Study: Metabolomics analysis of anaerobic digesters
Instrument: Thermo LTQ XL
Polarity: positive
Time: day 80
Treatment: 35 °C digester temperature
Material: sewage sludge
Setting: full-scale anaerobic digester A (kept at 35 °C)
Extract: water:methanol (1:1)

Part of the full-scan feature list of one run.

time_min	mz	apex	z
12.85	463.302	3.2e4	-
12.86	286.107	4.5e4	-
12.86	611.172	8.0e3	-
12.88	96.921	3.4e4	-
12.88	104.107	2.9e4	-
12.88	80.948	1.6e4	-
12.89	325.072	8.3e4	-
12.89	364.091	4.5e4	-
12.89	164.114	2.8e4	-
12.89	112.895	2.4e4	-
12.89	207.159	1.2e4	-
12.89	288.202	9.6e3	-
12.91	165.109	1.3e5	1
12.91	268.097	5.6e4	-
12.91	289.113	1.5e4	-
12.91	464.305	8.3e3	-
12.92	118.086	1.7e4	-
12.92	286.126	1.3e4	-
12.92	117.113	9.2e3	-
12.92	274.274	8.5e3	-
12.94	59.059	2.4e4	-
12.94	267.171	8.6e3	-
12.94	297.991	8.5e3	-
12.97	124.086	1.4e4	-
12.97	398.002	1.2e4	-
12.98	286.107	3.6e4	-
13.00	164.103	1.9e4	-
13.00	523.301	1.5e4	-
13.00	80.948	1.0e4	-
13.01	122.964	1.5e4	-
13.01	346.163	1.1e4	-
13.04	164.107	5.8e4	-
13.04	324.076	1.2e4	-
13.04	286.128	1.1e4	-
13.04	308.090	9.9e3	-
13.07	218.943	2.5e4	-
13.07	82.026	1.9e4	-
13.07	402.046	1.4e4	-
13.09	178.125	5.9e4	-
13.09	204.141	2.9e4	-
13.09	268.103	2.6e4	-
13.09	311.095	1.8e4	-
13.09	384.025	1.3e4	-
13.09	256.974	1.0e4	-
13.09	114.892	8.8e3	-
13.10	118.086	3.1e4	-
13.10	344.984	1.4e4	-
13.10	310.098	1.1e4	-
13.10	240.015	1.0e4	-
13.10	324.062	1.0e4	-
13.12	165.109	1.9e5	-
13.12	59.061	2.0e4	-
13.16	288.117	2.5e4	-
13.16	391.284	1.4e4	-
13.16	375.250	7.8e3	-
13.17	146.094	1.4e4	-
13.19	96.922	1.9e4	-
13.19	458.347	1.3e4	-
13.19	502.373	1.1e4	-
13.20	64.017	1.5e4	-
13.20	151.096	1.3e4	-
13.20	261.130	8.5e3	-
13.20	273.167	7.9e3	-
13.22	74.096	1.4e5	-
13.22	192.141	1.2e5	-
13.22	212.086	2.4e4	-
13.22	507.328	1.8e4	-
13.22	217.104	1.2e4	-
13.22	207.159	9.1e3	-
13.23	81.987	5.9e4	-
13.23	419.276	4.2e4	-
13.23	288.117	2.4e4	-
13.23	124.094	1.8e4	-
13.23	158.985	1.1e4	-
13.23	398.003	1.0e4	-
13.23	455.348	9.7e3	-
13.25	105.042	2.8e4	-
13.25	150.094	1.8e4	-
13.25	286.098	1.5e4	-
13.25	306.263	8.4e3	-
13.26	370.295	1.4e4	-
13.26	345.170	9.5e3	-
13.28	123.091	3.1e5	-
13.28	88.075	1.4e5	-
13.28	83.060	7.8e3	-
13.28	109.076	7.7e3	-
13.29	214.083	8.6e3	-
13.31	118.086	2.2e4	-
13.31	77.004	7.5e3	-
13.32	155.154	8.1e3	-
13.34	284.084	1.1e4	-
13.35	165.109	3.3e5	1
13.37	136.940	1.7e5	-
13.37	112.895	2.0e4	-
13.37	60.045	1.2e4	-
13.38	325.072	4.5e4	-
13.40	326.067	4.2e4	-
13.40	166.113	1.8e4	-
13.40	502.373	9.1e3	-
13.41	200.018	4.1e4	-
13.41	286.108	3.2e4	-
13.41	146.093	3.1e4	-
13.41	286.122	1.8e4	-
13.41	164.140	1.5e4	-
13.41	305.087	1.0e4	-
13.41	197.960	9.3e3	-
13.43	158.996	2.8e5	-
13.43	98.975	3.3e4	-
13.43	200.018	2.4e4	-
13.43	316.000	1.5e4	-
13.43	268.094	1.3e4	-
13.43	81.520	1.3e4	-
13.44	158.012	1.6e5	-
13.44	131.117	8.6e4	-
13.44	325.072	3.5e4	-
13.44	200.042	1.3e4	-
13.44	213.934	1.1e4	-
13.46	240.999	9.1e4	-
13.46	222.005	8.0e4	-
13.46	414.321	1.4e4	-
13.46	200.031	1.4e4	-
13.46	181.981	1.2e4	-
13.46	60.057	8.1e3	-
13.47	338.967	9.0e4	-
13.47	114.091	1.5e4	-
13.49	278.955	6.0e4	-
13.49	90.525	9.0e3	-
13.49	257.967	7.8e3	-
13.50	180.978	2.7e5	-
13.50	384.082	4.8e4	-
13.50	212.086	1.5e4	-
13.50	191.022	1.0e4	-
13.50	267.171	8.7e3	-
13.52	183.047	3.4e4	-
13.52	309.098	3.0e4	-
13.52	218.943	1.1e4	-
13.52	305.156	9.8e3	-
13.52	197.955	9.1e3	-
13.53	165.107	2.1e4	-
13.53	420.969	1.4e4	-
13.53	339.970	1.2e4	-
13.53	201.019	7.9e3	-
13.55	158.012	1.8e5	-
13.55	98.975	3.7e4	-
13.55	143.994	9.9e3	-
13.56	164.112	1.4e5	-
13.56	268.103	1.6e4	-
13.56	165.050	1.4e4	-
13.56	59.061	1.2e4	-
13.56	168.122	7.9e3	-
13.58	98.975	3.0e4	-
13.58	81.520	1.4e4	-
13.58	324.060	8.6e3	-
13.59	200.026	5.2e4	-
13.59	200.019	3.0e4	-
13.59	77.071	1.9e4	-
13.59	286.106	1.8e4	-
13.59	288.117	1.7e4	-
13.59	61.047	1.0e4	-
13.60	496.956	1.3e4	-
13.62	219.036	1.8e4	-
13.62	360.958	1.2e4	-
13.62	358.012	1.2e4	-
13.63	242.087	2.5e4	-
13.63	80.993	1.0e4	-
13.63	200.996	9.1e3	-
13.63	420.280	8.9e3	-
13.65	436.944	1.1e4	-
13.66	309.098	2.8e4	-
13.66	60.063	2.1e4	-
13.69	164.121	2.2e4	-
13.69	193.143	8.6e3	-
13.71	268.097	3.1e4	-
13.71	256.939	1.1e4	-
13.72	165.109	3.3e5	-
13.72	260.196	1.5e4	-
13.72	218.943	1.4e4	-
13.72	167.110	9.9e3	-
13.74	146.099	1.4e4	-
13.74	158.001	1.3e4	-
13.74	197.960	1.1e4	-
13.74	159.015	1.1e4	-
13.74	305.157	1.1e4	-
13.75	286.122	1.8e4	-
13.75	420.970	1.0e4	-
13.77	200.018	2.5e4	-
13.77	104.107	1.9e4	-
13.77	114.091	1.7e4	-
13.77	150.094	1.6e4	-
13.77	146.980	1.3e4	-
13.78	88.075	1.4e5	-
13.78	200.030	1.4e4	-
13.78	262.042	1.1e4	-
13.78	523.303	8.9e3	-
13.78	339.970	7.6e3	-
13.80	309.098	2.4e4	-
13.80	307.487	9.0e3	-
13.83	326.068	3.1e4	-
13.83	200.996	1.1e4	-
13.83	139.990	1.1e4	-
13.83	130.058	8.3e3	-
13.84	158.985	1.7e4	-
13.86	82.026	1.2e4	-
13.86	223.010	9.5e3	-
13.87	325.073	2.9e4	-
13.87	158.985	1.6e4	-
13.90	164.107	8.4e4	-
13.90	200.018	3.1e4	-
13.90	105.042	2.9e4	-
13.90	204.141	1.6e4	-
13.92	164.124	1.3e4	-
13.92	197.960	1.2e4	-
13.92	194.666	8.8e3	-
13.92	172.152	8.1e3	-
13.93	166.106	1.9e5	1
13.93	98.975	3.1e4	-
13.93	131.162	1.5e4	-
13.93	420.279	1.1e4	-
13.93	202.969	8.5e3	-
13.95	256.952	1.4e4	-
13.96	240.015	2.2e4	-
13.96	286.106	1.9e4	-
13.96	277.478	1.1e4	-
13.96	193.144	9.6e3	-
13.98	370.295	1.4e4	-
13.98	146.099	1.2e4	-
13.98	192.544	1.2e4	-
13.98	199.180	9.9e3	-
13.99	98.975	3.1e4	-
13.99	77.071	1.9e4	-
14.03	146.094	2.5e4	-
14.05	164.106	8.5e4	-
14.05	356.472	1.2e4	-
14.05	286.122	1.1e4	-
14.05	502.373	1.0e4	-
14.06	325.073	2.8e4	-
14.06	80.993	1.8e4	-
14.06	194.668	7.7e3	-
14.08	180.978	2.0e5	-
14.08	104.992	5.4e4	-
14.08	199.001	3.0e4	-
14.08	309.098	1.9e4	-
14.08	124.086	1.4e4	-
14.08	339.971	8.5e3	-
14.08	257.967	7.7e3	-
14.09	123.091	3.5e5	-
14.09	101.071	6.4e4	-
14.11	98.975	2.3e4	-
14.11	164.095	1.0e4	-
14.12	325.069	1.3e4	-
14.14	90.525	1.2e4	-
14.15	123.091	3.6e5	-
14.15	200.018	3.7e4	-
14.15	268.103	1.7e4	-
14.15	474.974	1.5e4	-
14.15	200.031	1.3e4	-
14.15	375.250	7.6e3	-
14.17	286.119	3.7e4	-
14.17	181.981	9.6e3	-
14.20	286.107	1.7e4	-
14.20	288.117	1.4e4	-
14.20	262.041	1.1e4	-
14.21	326.068	3.2e4	-
14.21	370.295	1.4e4	-
14.21	191.022	1.1e4	-
14.21	232.929	9.6e3	-
14.23	146.094	1.8e4	-
14.23	122.964	9.6e3	-
14.24	83.060	7.6e3	-
14.26	98.975	3.4e4	-
14.26	114.091	1.7e4	-
14.26	324.061	8.7e3	-
14.27	105.042	2.4e4	-
14.27	309.099	1.9e4	-
14.27	77.071	1.9e4	-
14.27	164.099	1.6e4	-
14.27	163.132	9.9e3	-
14.27	256.953	8.8e3	-
14.30	243.287	8.4e3	-
14.32	158.996	3.4e5	-
14.32	225.072	1.3e4	-
14.32	165.965	1.3e4	-
14.33	183.061	2.3e5	1
14.33	165.050	2.3e5	1
14.33	282.013	7.6e4	-
14.33	186.042	4.3e4	-
14.33	142.034	3.7e4	-
14.33	98.975	3.7e4	-
14.33	322.990	3.0e4	-
14.33	300.024	2.0e4	-
14.33	203.040	1.8e4	-
14.33	523.302	1.6e4	-
14.33	266.036	1.6e4	-
14.33	284.011	1.4e4	-
14.33	222.152	1.3e4	-
14.33	143.018	1.2e4	-
14.33	206.027	1.1e4	-
14.35	164.106	7.5e4	-
14.35	124.024	2.8e4	-
14.35	200.018	2.7e4	-
14.35	240.986	1.7e4	-
14.35	419.278	1.6e4	-
14.35	286.106	1.5e4	-
14.35	204.053	1.3e4	-
14.35	164.125	9.6e3	-
14.35	207.159	8.7e3	-
14.36	202.056	7.8e4	-
14.36	301.008	5.7e4	1
14.36	201.072	4.6e4	-
14.36	164.120	1.6e4	-
14.38	88.075	1.4e5	-
14.38	185.048	2.0e4	-
14.38	286.121	1.3e4	-
14.38	286.122	1.2e4	-
14.38	117.113	8.7e3	-
14.38	208.557	8.4e3	-
14.39	165.109	3.0e5	1
14.39	185.046	3.8e4	-
14.39	225.021	1.3e4	-
14.39	307.488	1.2e4	-
14.39	212.086	8.7e3	-
14.39	166.116	8.7e3	-
14.41	158.012	1.7e5	-
14.41	166.051	2.6e4	-
14.41	146.099	1.3e4	-
14.41	175.118	1.3e4	-
14.41	458.997	1.0e4	-
14.41	567.327	1.0e4	-
14.41	167.963	9.4e3	-
14.41	164.092	9.4e3	-
14.41	82.970	8.7e3	-
14.41	256.953	8.0e3	-
14.42	118.086	2.0e4	-
14.42	398.975	1.9e4	-
14.42	164.119	1.5e4	-
14.42	305.156	1.0e4	-
14.43	283.014	1.2e4	-
14.43	449.216	8.5e3	-
14.46	165.109	3.1e5	-
14.46	79.990	1.3e4	-
14.46	309.099	1.1e4	-
14.48	158.012	2.3e5	-
14.48	287.116	9.3e4	-
14.48	317.989	1.4e4	-
14.48	206.991	1.2e4	-
14.49	167.110	1.0e4	-
14.51	164.107	9.6e4	-
14.51	139.987	1.1e4	-
14.52	200.019	4.0e4	-
14.52	146.094	1.9e4	-
14.52	164.140	1.5e4	-
14.54	105.042	2.5e4	-
14.54	162.989	9.6e3	-
14.54	204.053	7.7e3	-
14.55	217.104	1.2e4	-
14.58	256.945	1.2e4	-
14.58	268.103	1.1e4	-
14.58	193.143	1.0e4	-
14.58	163.132	9.2e3	-
14.60	104.107	1.6e4	-
14.60	107.031	1.5e4	-
14.60	288.117	1.4e4	-
14.60	98.000	1.3e4	-
14.60	200.009	1.1e4	-
14.60	240.976	7.7e3	-
14.61	200.017	3.8e4	-
14.61	391.284	1.6e4	-
14.63	316.001	6.9e4	-
14.63	218.996	3.5e4	-
14.63	255.989	2.2e4	-
14.63	201.019	1.5e4	-
14.63	219.021	1.1e4	-
14.63	221.021	1.1e4	-
14.63	355.944	1.1e4	-
14.63	86.517	1.0e4	-
14.64	260.044	1.7e5	-
14.64	241.049	5.9e4	-
14.64	237.979	2.8e4	-
14.64	458.347	1.8e4	-
14.64	222.026	1.3e4	-
14.64	207.159	1.3e4	-
14.64	398.976	1.2e4	-
14.64	194.668	9.6e3	-
14.64	259.060	8.9e3	-
14.64	420.280	7.8e3	-
14.66	217.049	5.3e4	-
14.66	81.520	2.6e4	-
14.66	114.091	1.8e4	-
14.66	301.984	1.6e4	-
14.66	223.010	1.3e4	-
14.66	208.990	9.4e3	-
14.67	377.006	5.6e4	-
14.67	241.528	2.8e4	-
14.67	200.010	1.5e4	-
14.67	198.483	1.1e4	-
14.69	256.964	2.9e5	-
14.69	143.994	1.6e4	-
14.70	183.047	4.0e4	-
14.70	307.488	2.5e4	-
14.70	150.094	1.8e4	-
